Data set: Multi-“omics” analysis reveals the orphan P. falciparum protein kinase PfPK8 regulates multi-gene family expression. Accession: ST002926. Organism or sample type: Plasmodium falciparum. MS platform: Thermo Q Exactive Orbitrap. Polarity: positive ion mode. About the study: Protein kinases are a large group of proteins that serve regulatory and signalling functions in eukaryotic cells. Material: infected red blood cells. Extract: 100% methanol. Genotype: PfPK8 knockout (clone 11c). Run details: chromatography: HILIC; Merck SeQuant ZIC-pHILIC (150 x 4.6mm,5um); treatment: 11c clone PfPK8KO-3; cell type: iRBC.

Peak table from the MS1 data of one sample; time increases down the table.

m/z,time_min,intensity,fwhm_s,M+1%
433.887,15.56,1.7e5,9,-
356.756,15.56,1.2e5,15,-
416.860,15.58,9.8e5,11,-
262.103,15.58,3.2e5,16,-
422.035,15.58,2.9e5,10,-
336.099,15.58,2.6e5,11,-
122.072,15.58,2.1e5,15,-
112.051,15.58,1.1e5,15,-
363.187,15.59,2.1e5,14,-
514.838,15.59,2.1e5,11,-
122.091,15.59,1.5e5,16,-
185.165,15.59,1.3e5,16,-
490.891,15.59,1.2e5,8,-
636.948,15.59,1.1e5,7,-
392.915,15.61,1.8e5,10,-
106.055,15.61,1.7e5,10,-
521.902,15.61,1.4e5,10,-
714.153,15.61,1.3e5,19,-
336.069,15.61,1.1e5,8,-
417.049,15.61,1.1e5,11,-
340.225,15.63,3.1e5,27,-
424.114,15.63,1.8e5,10,-
116.011,15.64,7.0e5,14,-
144.138,15.64,4.2e5,345,-
294.938,15.64,2.6e5,11,-
88.039,15.64,2.3e5,14,-
258.181,15.64,1.5e5,105,-
313.249,15.64,1.3e5,43,-
246.134,15.64,1.2e5,95,-
215.128,15.64,1.1e5,16,-
152.055,15.66,9.0e5,7,-
204.027,15.66,3.1e5,11,-
163.075,15.66,1.5e5,17,-
177.623,15.66,1.2e5,14,-
213.988,15.66,1.2e5,3,-
459.902,15.67,4.7e5,8,-
213.178,15.67,1.2e5,6,-
460.091,15.69,5.4e5,9,14
502.944,15.69,2.8e5,10,-
362.156,15.69,2.5e5,15,-
465.078,15.69,1.9e5,8,-
340.303,15.71,5.7e5,10,40
340.204,15.71,3.2e5,9,-
106.057,15.71,3.0e5,12,-
142.037,15.71,2.5e5,16,-
453.411,15.71,1.9e5,25,-
243.026,15.71,1.5e5,12,-
119.090,15.71,1.1e5,24,-
475.204,15.72,2.6e5,16,-
402.056,15.72,1.4e5,11,-
601.110,15.72,1.2e5,8,-
302.899,15.72,1.1e5,7,-
381.022,15.74,3.2e5,10,-
240.003,15.74,2.8e5,13,-
366.079,15.74,1.7e5,8,-
337.980,15.74,1.7e5,8,-
576.976,15.74,1.5e5,10,-
435.957,15.74,1.2e5,12,-
247.069,15.74,1.2e5,11,-
674.952,15.74,1.1e5,5,-
309.129,15.76,5.2e5,13,7
100.112,15.76,2.4e5,17,-
478.999,15.76,2.0e5,9,-
410.123,15.76,1.6e5,11,-
212.074,15.76,1.5e5,38,-
285.050,15.76,1.3e5,8,-
190.107,15.76,1.3e5,40,-
379.936,15.76,1.2e5,18,-
813.682,15.76,1.2e5,31,52
184.096,15.76,1.1e5,8,-
106.059,15.76,1.1e5,6,-
143.070,15.76,1.1e5,22,-
176.103,15.77,8.4e5,11,-
340.216,15.77,4.9e5,11,-
760.584,15.77,1.7e5,55,-
545.986,15.77,1.7e5,13,-
859.014,15.77,1.5e5,10,-
815.971,15.77,1.3e5,8,-
283.013,15.77,1.2e5,8,-
144.031,15.77,1.2e5,11,-
913.946,15.77,1.1e5,8,-
687.004,15.77,1.0e5,7,-
565.083,15.79,5.5e5,10,-
620.018,15.79,2.8e5,9,-
717.996,15.79,2.2e5,7,-
761.037,15.79,2.2e5,8,-
248.161,15.79,1.9e5,12,-
500.976,15.79,1.4e5,14,-
804.077,15.79,1.2e5,8,-
143.030,15.80,3.2e5,12,-
542.221,15.80,3.1e5,13,29
522.040,15.80,3.0e5,10,-
446.047,15.80,2.2e5,13,-
641.998,15.80,1.6e5,8,-
706.103,15.80,1.4e5,8,-
956.990,15.80,1.4e5,8,-
1054.964,15.80,1.3e5,5,-
422.979,15.80,1.3e5,13,-
1000.035,15.80,1.2e5,3,-
309.094,15.82,3.4e5,52,-
340.316,15.82,2.5e5,9,-
663.060,15.82,2.4e5,8,-
159.076,15.82,2.1e5,13,-
489.160,15.82,1.4e5,10,-
544.019,15.82,1.2e5,10,-
186.136,15.82,1.1e5,26,-
156.063,15.84,1.4e5,6,-
353.115,15.84,1.4e5,13,-
171.101,15.85,3.4e5,28,-
335.075,15.85,2.4e5,11,-
179.982,15.85,1.3e5,22,-
164.008,15.87,6.1e5,19,-
305.027,15.87,5.3e5,16,-
341.193,15.87,3.2e5,21,-
336.140,15.87,2.9e5,12,-
403.005,15.87,1.4e5,13,-
334.125,15.87,1.1e5,9,-
245.149,15.88,2.1e5,379,-
156.088,15.88,1.3e5,14,-
457.926,15.88,1.2e5,11,-
220.004,15.90,1.1e5,13,-
362.131,15.92,2.2e5,12,-
849.100,15.92,1.9e5,9,25
261.985,15.92,1.4e5,21,-
299.970,15.92,1.2e5,17,-
708.082,15.93,6.1e5,10,22
432.067,15.95,3.1e5,10,-
288.129,15.95,2.5e5,14,-
261.037,15.95,2.0e5,9,-
730.062,15.95,1.5e5,11,-
253.092,15.95,1.2e5,10,-
151.096,15.97,2.9e5,419,-
219.005,15.97,2.1e5,10,-
405.145,15.97,1.2e5,14,-
474.183,15.99,4.3e5,23,-
237.016,15.99,2.2e5,9,-
100.112,15.99,2.1e5,6,-
424.193,15.99,1.4e5,19,-
405.009,16.00,8.2e5,14,13
273.037,16.00,5.9e5,12,-
205.082,16.00,5.3e5,10,-
589.045,16.00,4.2e5,11,-
502.986,16.00,3.3e5,12,19
256.928,16.00,1.3e5,13,-
567.063,16.00,1.3e5,10,-
198.097,16.00,1.3e5,13,-
605.017,16.00,1.3e5,11,-
687.021,16.00,1.1e5,10,-
484.116,16.00,1.1e5,13,-
360.149,16.00,1.0e5,14,-
665.040,16.02,5.2e5,12,23
183.086,16.02,4.2e5,170,-
313.029,16.02,3.1e5,11,-
176.961,16.02,3.0e5,27,-
116.011,16.02,2.1e5,8,-
120.966,16.02,2.1e5,13,-
391.201,16.02,1.6e5,11,-
243.027,16.02,1.3e5,21,-
308.075,16.02,1.2e5,12,-
414.883,16.02,1.1e5,10,-
417.137,16.05,1.6e5,13,-
390.198,16.07,7.8e5,13,-
291.047,16.07,2.5e5,12,-
508.003,16.07,2.4e5,33,-
239.139,16.07,2.0e5,131,-
327.035,16.07,1.7e5,12,-
239.128,16.07,1.4e5,12,-
1013.122,16.07,1.3e5,10,-
476.173,16.07,1.2e5,12,-
132.965,16.07,1.1e5,8,-
319.113,16.09,4.5e5,11,-
319.161,16.09,4.1e5,12,16
340.225,16.09,3.1e5,7,-
148.060,16.09,2.9e5,62,-
588.086,16.09,2.9e5,12,20
545.044,16.09,2.7e5,10,-
200.068,16.09,2.3e5,11,-
366.096,16.09,2.3e5,8,-
167.034,16.09,2.2e5,58,-
100.112,16.09,2.2e5,7,-
88.076,16.09,1.1e5,62,-
643.021,16.09,1.1e5,10,-
182.058,16.10,4.3e5,11,-
422.036,16.10,4.2e5,13,8
195.065,16.10,1.2e5,10,-
426.991,16.10,1.1e5,14,-
165.076,16.10,1.1e5,12,-
324.059,16.12,8.8e5,11,8
567.023,16.12,1.3e5,12,-
156.089,16.12,1.3e5,19,-
346.040,16.14,3.3e5,13,-
632.076,16.14,2.8e5,9,-
340.328,16.14,1.1e5,24,-
112.051,16.15,1.3e5,12,-
664.995,16.15,1.2e5,12,-
469.050,16.17,5.5e5,12,12
207.998,16.17,3.6e5,13,-
90.055,16.17,1.5e5,55,-
340.716,16.18,2.0e5,8,-
404.189,16.18,1.6e5,12,-
